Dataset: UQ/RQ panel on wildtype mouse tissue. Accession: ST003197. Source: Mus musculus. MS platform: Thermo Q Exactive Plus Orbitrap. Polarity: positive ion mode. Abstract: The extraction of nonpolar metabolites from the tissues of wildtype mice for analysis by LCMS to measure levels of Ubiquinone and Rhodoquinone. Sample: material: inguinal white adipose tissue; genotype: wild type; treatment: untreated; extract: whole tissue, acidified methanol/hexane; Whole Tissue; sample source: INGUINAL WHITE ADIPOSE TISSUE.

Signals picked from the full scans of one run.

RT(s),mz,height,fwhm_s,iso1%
497,899.759,3.4e4,1,-
497,951.730,3.4e4,2,-
497,827.604,2.4e4,3,-
497,688.527,2.0e4,2,-
497,760.578,1.9e4,8,77
497,795.610,1.7e4,3,-
497,726.453,1.6e4,2,-
497,759.571,1.6e4,1,-
497,855.640,3.9e4,15,-
497,610.593,3.3e4,5,-
497,813.614,3.3e4,2,-
497,629.478,3.1e4,46,-
497,819.600,2.6e4,23,-
497,825.583,2.6e4,3,-
497,773.570,2.5e4,1,79
497,645.453,2.4e4,4,-
497,840.681,2.3e4,4,-
497,859.679,2.1e4,1,-
497,648.475,1.9e4,19,-
497,965.712,1.8e4,2,-
497,628.607,1.6e4,63,-
497,606.554,1.5e4,12,-
497,727.448,2.2e4,6,-
497,945.695,2.1e4,3,-
497,649.457,2.1e4,1,-
497,946.716,1.9e4,1,-
497,969.734,1.9e4,2,-
497,959.710,1.9e4,8,-
497,833.603,1.7e4,4,-
497,627.467,1.6e4,3,-
497,681.486,4.4e4,34,-
497,904.856,3.7e4,9,-
497,672.519,1.6e4,2,-
498,787.585,3.0e4,19,-
498,835.585,2.5e4,9,-
498,759.562,2.4e4,6,-
498,783.578,2.3e4,1,61
498,888.761,2.2e4,2,-
498,755.553,1.8e4,2,-
498,874.782,1.7e4,1,-
498,733.542,1.7e4,2,-
498,770.619,1.6e4,1,-
498,639.412,2.1e4,5,-
498,836.602,1.4e4,15,-
498,900.781,2.5e4,3,-
498,879.763,1.7e4,2,-
498,957.292,1.5e4,3,79
498,767.541,1.6e4,4,-
498,677.473,2.6e4,3,-
498,614.489,2.2e4,8,-
498,682.484,1.6e4,10,-
498,656.507,1.4e4,11,-
498,953.745,2.3e4,1,-
498,733.552,1.5e4,2,-
498,872.754,3.0e4,1,39
498,745.535,2.1e4,4,-
498,851.604,1.7e4,3,-
498,642.516,1.7e4,3,-
499,746.559,1.6e4,7,-
499,785.578,3.8e4,1,-
499,947.679,3.3e4,6,-
499,610.593,3.2e4,7,-
499,757.583,2.9e4,18,-
499,945.711,2.6e4,2,-
499,649.449,2.4e4,4,-
499,731.541,2.2e4,1,-
499,659.531,2.0e4,8,-
499,821.610,2.0e4,3,-
499,817.587,2.0e4,8,-
499,904.670,2.0e4,1,-
499,815.638,2.0e4,4,-
499,810.574,1.9e4,1,-
499,769.596,1.9e4,4,63
499,729.422,1.9e4,3,31
499,954.741,1.9e4,3,-
499,716.559,1.8e4,4,-
499,730.566,1.7e4,1,-
499,660.503,1.6e4,5,-
499,854.627,1.6e4,2,-
499,675.505,1.6e4,4,-
499,775.574,2.6e4,12,64
499,773.572,2.3e4,2,-
499,737.547,2.3e4,6,-
499,829.620,2.0e4,5,-
499,851.590,1.7e4,2,-
499,751.526,1.5e4,4,-
499,605.550,3.1e4,14,-
499,953.728,2.5e4,2,-
499,619.440,2.1e4,7,-
499,621.439,3.2e4,5,-
499,799.576,3.1e4,4,-
499,645.451,2.8e4,3,-
499,672.536,1.9e4,3,-
499,702.535,1.7e4,11,-
499,810.550,1.7e4,2,-
500,902.717,1.8e4,2,-
500,839.657,3.6e4,1,-
500,952.733,2.4e4,2,-
500,752.508,2.1e4,28,-
500,963.727,1.8e4,1,-
